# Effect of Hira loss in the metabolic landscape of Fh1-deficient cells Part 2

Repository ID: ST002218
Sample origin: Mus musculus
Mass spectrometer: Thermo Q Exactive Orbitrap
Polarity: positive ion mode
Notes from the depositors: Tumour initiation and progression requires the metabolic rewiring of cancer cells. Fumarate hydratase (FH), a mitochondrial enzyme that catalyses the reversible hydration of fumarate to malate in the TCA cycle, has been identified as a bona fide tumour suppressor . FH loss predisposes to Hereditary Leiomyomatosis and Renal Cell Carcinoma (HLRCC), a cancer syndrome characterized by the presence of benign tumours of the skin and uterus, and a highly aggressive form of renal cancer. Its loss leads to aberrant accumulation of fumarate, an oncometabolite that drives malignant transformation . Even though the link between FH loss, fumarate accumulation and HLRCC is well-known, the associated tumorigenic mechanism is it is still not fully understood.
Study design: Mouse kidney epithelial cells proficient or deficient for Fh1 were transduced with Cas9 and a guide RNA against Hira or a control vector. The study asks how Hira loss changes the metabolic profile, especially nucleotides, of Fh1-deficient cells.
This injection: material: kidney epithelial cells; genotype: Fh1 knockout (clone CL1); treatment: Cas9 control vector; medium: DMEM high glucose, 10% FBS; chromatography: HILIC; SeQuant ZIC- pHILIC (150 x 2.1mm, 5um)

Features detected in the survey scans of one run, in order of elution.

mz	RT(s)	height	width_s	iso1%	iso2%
310.140	255	2.6e5	9	-	-
303.056	255	2.4e5	16	-	-
208.162	255	1.9e5	9	-	-
319.140	255	1.8e5	29	-	-
610.183	255	1.4e5	15	-	-
132.118	256	8.6e5	6	-	-
132.145	256	6.6e5	15	-	-
132.084	256	5.9e5	11	-	-
98.984	256	4.3e5	6	-	-
184.061	256	3.7e5	20	-	-
204.113	256	3.5e5	18	-	-
174.014	256	3.2e5	20	-	-
106.086	256	1.8e5	21	-	-
436.254	256	1.8e5	40	-	-
474.148	256	1.7e5	10	-	-
325.038	256	1.7e5	10	-	-
257.053	257	4.8e5	14	-	-
385.101	259	3.2e5	23	-	-
205.121	259	2.2e5	9	-	-
321.202	259	1.4e5	9	-	-
192.065	259	1.3e5	14	-	-
521.336	259	1.3e5	18	-	-
209.092	260	6.5e5	15	-	-
216.066	260	2.2e5	14	-	-
132.132	260	1.4e5	15	-	-
332.122	260	1.2e5	19	-	-
204.115	261	2.7e5	8	-	-
95.060	261	2.6e5	184	-	-
515.315	261	2.6e5	8	-	-
201.087	261	1.9e5	15	-	-
134.081	261	1.6e5	9	-	-
268.104	261	1.4e5	11	-	-
204.202	261	1.1e5	10	-	-
116.071	262	1.1e6	15	4	4
171.076	262	8.3e5	14	6	-
150.058	262	5.9e5	6	-	-
88.076	262	4.9e5	16	-	-
84.044	262	3.6e5	15	-	-
118.082	262	2.8e5	5	-	-
191.103	262	2.0e5	29	-	-
144.065	262	1.7e5	21	-	-
147.076	262	1.4e5	28	-	-
427.154	262	1.2e5	4	-	-
212.063	262	1.2e5	29	-	-
204.093	262	1.1e5	5	-	-
145.049	264	8.2e5	15	-	-
217.118	264	7.5e5	21	-	-
131.053	264	3.7e5	16	-	-
365.207	264	2.2e5	20	-	-
213.123	264	2.2e5	19	-	-
105.074	264	1.7e5	10	-	-
373.164	264	1.5e5	13	-	-
462.097	265	1.3e5	13	-	-
342.202	265	1.1e5	11	-	-
136.076	266	9.0e5	225	-	-
148.060	266	3.4e5	15	-	-
318.300	266	1.1e5	9	-	-
120.102	267	2.2e5	10	-	-
536.165	267	2.0e5	19	-	-
118.072	267	1.8e5	14	-	-
218.122	267	1.1e5	14	-	-
127.073	269	1.1e6	8	-	-
118.102	269	1.2e5	19	-	-
535.330	269	1.2e5	25	-	-
251.175	269	1.1e5	6	-	-
246.133	269	1.1e5	13	-	-
183.102	269	1.1e5	8	-	-
118.081	270	6.3e5	11	-	-
98.984	270	4.9e5	13	-	-
564.358	270	2.6e5	21	-	-
300.201	270	2.0e5	15	-	-
164.136	270	1.1e5	6	-	-
180.159	270	1.1e5	6	-	-
118.051	271	2.4e5	13	-	-
237.170	271	1.4e5	23	-	-
452.394	271	1.1e5	9	-	-
344.193	271	1.1e5	18	-	-
119.083	272	3.6e5	19	-	-
81.045	272	3.5e5	167	-	-
115.075	272	2.3e5	21	-	-
94.065	272	1.4e5	19	-	-
112.050	272	1.4e5	15	-	-
130.086	274	7.9e5	19	-	-
132.115	274	4.4e5	10	-	-
132.074	274	1.9e5	8	-	-
537.165	274	1.5e5	13	-	-
80.049	275	2.8e5	18	-	-
280.139	275	1.2e5	22	-	-
235.165	276	8.8e5	11	-	-
132.117	276	8.2e5	15	-	-
176.066	276	3.1e5	14	-	-
117.091	276	1.7e5	10	-	-
118.094	276	1.2e5	13	-	-
211.069	277	8.8e5	16	-	-
132.143	277	6.8e5	15	-	-
118.082	277	6.5e5	9	-	-
141.066	277	4.4e5	25	-	-
534.327	277	3.5e5	53	-	-
132.123	277	3.0e5	13	-	-
132.081	277	2.8e5	10	-	-
